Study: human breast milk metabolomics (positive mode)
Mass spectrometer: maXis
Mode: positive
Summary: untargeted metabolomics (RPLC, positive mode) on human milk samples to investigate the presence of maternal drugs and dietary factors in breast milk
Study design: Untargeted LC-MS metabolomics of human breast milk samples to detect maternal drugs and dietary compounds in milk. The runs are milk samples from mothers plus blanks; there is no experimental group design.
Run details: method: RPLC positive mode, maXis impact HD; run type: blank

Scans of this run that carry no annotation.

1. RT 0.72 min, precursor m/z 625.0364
287.947 2
289.945 4
331.953 3
351.956 2
393.971 6
413.979 3
415.972 4
455.986 5
457.982 3
475.991 7
477.988 8
540.005 18
541.009 6
558.017 7
622.029 100
623.031 35

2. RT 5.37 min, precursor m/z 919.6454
110.075 100
120.084 71
129.100 65
130.107 64
136.081 75
152.141 70
167.116 64
169.170 67
172.987 69
226.117 80
268.131 75
268.163 82
277.136 75
311.182 64
323.176 66
340.193 83
354.179 84
396.266 75
398.224 66
413.735 63
453.252 100
461.228 65
470.763 69
518.766 67
603.272 65
626.875 78
725.904 69
743.918 70

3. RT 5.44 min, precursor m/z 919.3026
101.085 57
120.081 57
129.098 60
172.039 68
190.102 60
242.114 72
265.268 57
286.140 100
292.092 58
299.122 57
314.680 73
322.161 66
323.167 60
325.190 62
353.221 69
380.205 59
410.197 65
466.240 79
515.209 62
565.942 58
572.834 67
577.313 68
584.367 68
623.823 63
648.378 68
689.822 59
727.897 64
755.801 60

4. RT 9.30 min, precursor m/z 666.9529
87.045 69
88.046 71
90.977 55
99.079 48
109.099 59
117.094 64
135.111 45
137.064 49
145.086 45
172.100 45
176.139 59
203.130 100
212.832 50
224.164 49
233.941 55
271.167 60
311.305 54
315.888 66
341.186 50
364.864 49
401.365 46
417.253 83
584.426 50
587.496 50
592.382 47
646.422 87
646.924 52
649.406 49

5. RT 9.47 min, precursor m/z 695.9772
45.065 27
87.044 100
99.084 27
107.969 32
119.100 42
145.082 48
149.072 29
167.074 27
200.124 32
203.135 64
205.127 28
226.873 27
256.187 27
261.172 67
290.961 28
341.197 28
343.205 27
358.869 31
387.258 29
399.236 42
417.253 51
475.358 30
515.345 31
649.419 29
652.973 28
675.445 35
675.959 57
693.454 28

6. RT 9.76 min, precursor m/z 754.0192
87.046 100
88.050 65
99.058 56
102.100 44
108.089 48
137.109 58
145.087 91
176.138 50
184.889 45
197.021 53
203.132 64
226.950 82
229.146 54
233.177 70
236.107 56
243.944 54
277.140 54
291.223 83
323.164 44
342.200 52
346.965 46
352.806 47
399.231 58
480.862 47
573.373 70
707.465 46
733.486 50
751.517 53

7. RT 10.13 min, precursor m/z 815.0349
87.044 14
141.171 8
145.095 10
173.118 9
177.024 10
177.122 9
200.122 15
216.917 9
226.956 9
229.141 14
258.174 8
273.197 8
274.101 9
279.014 9
287.693 9
310.835 10
316.196 11
318.888 8
341.191 14
371.237 15
417.240 12
427.034 8
573.352 8
650.411 15
765.501 10
791.558 11
793.041 8
815.034 100

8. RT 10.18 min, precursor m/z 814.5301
87.046 25
148.096 17
149.014 14
162.997 14
201.116 17
216.924 22
234.178 15
261.166 19
277.945 14
280.889 14
291.210 14
302.280 15
311.178 17
319.363 18
345.729 17
345.992 15
346.895 15
351.217 15
417.256 15
439.134 14
533.328 14
560.809 16
578.998 15
649.584 15
733.991 15
810.513 15
812.540 14
814.527 100

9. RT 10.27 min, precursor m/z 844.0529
87.045 14
89.051 7
103.013 7
145.091 7
200.119 6
203.127 13
204.131 13
215.161 6
226.954 6
229.145 11
235.152 6
261.172 6
262.169 7
264.181 7
271.088 6
287.180 7
341.198 9
373.975 8
418.239 7
475.293 10
591.367 12
631.407 9
648.408 7
705.446 7
765.598 7
822.528 7
840.872 7
844.054 100

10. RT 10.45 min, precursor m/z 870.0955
87.044 100
99.079 13
117.092 14
118.093 18
145.091 15
175.131 35
200.119 29
203.128 87
226.957 21
229.140 40
233.177 16
235.131 13
258.172 15
261.165 14
291.217 14
314.229 17
315.197 16
341.193 19
366.284 13
395.321 16
417.244 22
475.287 20
476.279 18
494.349 15
533.328 28
649.453 18
765.495 17
849.556 15

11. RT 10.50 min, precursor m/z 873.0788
87.045 9
99.083 14
145.086 11
200.123 12
203.131 21
226.953 18
227.963 9
237.114 11
261.164 14
293.706 10
313.987 9
319.205 10
320.872 8
341.243 9
346.114 8
348.990 9
365.012 8
399.253 10
417.242 10
448.195 8
475.379 8
531.279 9
533.317 14
589.352 8
590.352 8
707.463 12
850.072 8
873.074 100

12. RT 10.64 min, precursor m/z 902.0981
87.045 23
90.990 13
108.887 10
175.004 15
186.125 11
200.123 12
203.151 11
206.137 11
229.072 13
255.015 11
255.164 13
259.021 12
261.171 14
265.958 12
287.703 12
291.213 12
306.891 12
313.205 11
327.874 11
359.203 12
362.910 10
677.463 14
766.494 12
777.548 12
879.454 13
896.418 12
897.943 14
902.096 100

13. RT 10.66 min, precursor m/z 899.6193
87.045 100
88.049 27
117.091 70
118.094 32
145.083 25
157.123 27
176.135 29
203.129 90
221.137 26
226.951 62
229.141 32
233.175 41
262.171 23
319.212 55
320.860 23
341.208 23
373.229 25
389.282 23
464.950 29
476.275 24
533.325 32
573.377 23
574.367 30
785.550 29
822.597 25
824.565 37
879.595 27
882.584 23

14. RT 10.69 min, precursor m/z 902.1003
87.045 23
145.076 9
157.117 10
185.123 10
200.125 18
201.116 12
203.127 12
226.958 9
233.177 19
313.212 10
339.006 9
341.191 11
362.926 11
399.231 11
457.275 9
469.780 9
475.276 13
476.283 15
487.301 10
533.337 9
596.894 9
649.425 15
680.431 9
818.236 10
899.108 9
899.158 9
899.862 13
902.096 100

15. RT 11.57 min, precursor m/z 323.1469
90.983 16
101.062 10
118.972 13
121.067 11
122.070 10
123.043 10
137.066 12
172.098 25
173.097 9
189.068 9
191.146 13
196.113 9
215.179 9
240.077 12
245.229 9
245.993 10
251.124 37
253.108 11
253.247 9
254.105 11
263.158 11
265.109 11
275.195 13
281.109 9
282.325 11
287.157 10
321.335 13
323.147 100

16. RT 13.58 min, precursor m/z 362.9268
45.051 12
88.892 12
90.977 63
121.104 12
156.990 11
158.963 100
159.117 12
160.963 10
161.013 15
163.149 11
179.103 14
213.014 12
214.011 12
225.111 10
226.951 56
235.094 12
245.120 9
283.795 10
291.121 12
297.099 12
297.149 11
315.178 12
320.166 10
327.704 11
341.209 10
361.145 17
361.193 11
361.295 13

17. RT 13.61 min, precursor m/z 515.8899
75.997 42
90.974 68
107.964 74
158.964 97
161.019 90
162.996 92
172.096 53
173.019 38
177.018 58
178.992 47
180.110 42
184.890 41
213.012 38
226.952 81
241.045 40
243.943 100
245.003 58
245.105 54
291.136 48
299.164 37
311.200 48
315.189 41
377.211 39
399.209 40
418.236 39
454.368 43
459.329 39
513.411 44

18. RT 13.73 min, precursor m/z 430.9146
71.942 10
90.976 20
132.987 9
136.088 11
140.973 11
142.143 9
150.128 10
157.087 11
158.964 100
159.963 9
161.018 18
162.995 10
184.113 11
201.960 9
213.012 10
217.087 10
226.952 43
227.027 9
242.135 12
267.149 9
267.263 11
273.969 10
346.169 12
365.110 37
366.102 10
367.236 11
385.311 11
388.318 11

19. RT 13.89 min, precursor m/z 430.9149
90.977 12
90.994 4
133.106 5
140.980 5
143.010 5
158.965 29
172.100 5
177.012 7
182.893 6
194.940 5
199.107 5
203.056 7
213.012 6
213.104 5
226.953 13
230.986 4
267.047 7
297.101 6
305.086 6
311.301 5
354.377 4
365.106 100
366.105 26
367.183 6
373.241 5
384.255 4
428.305 5
429.313 19

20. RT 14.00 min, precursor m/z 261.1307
93.078 11
101.060 8
105.069 9
107.049 9
111.082 9
120.080 8
133.104 13
134.059 9
147.085 9
148.074 9
149.057 10
161.095 18
161.129 9
162.100 9
163.091 9
163.111 13
164.110 10
165.105 10
174.069 9
175.088 9
179.104 14
188.140 9
189.091 13
190.898 9
204.136 10
217.154 9
253.116 8
261.129 100
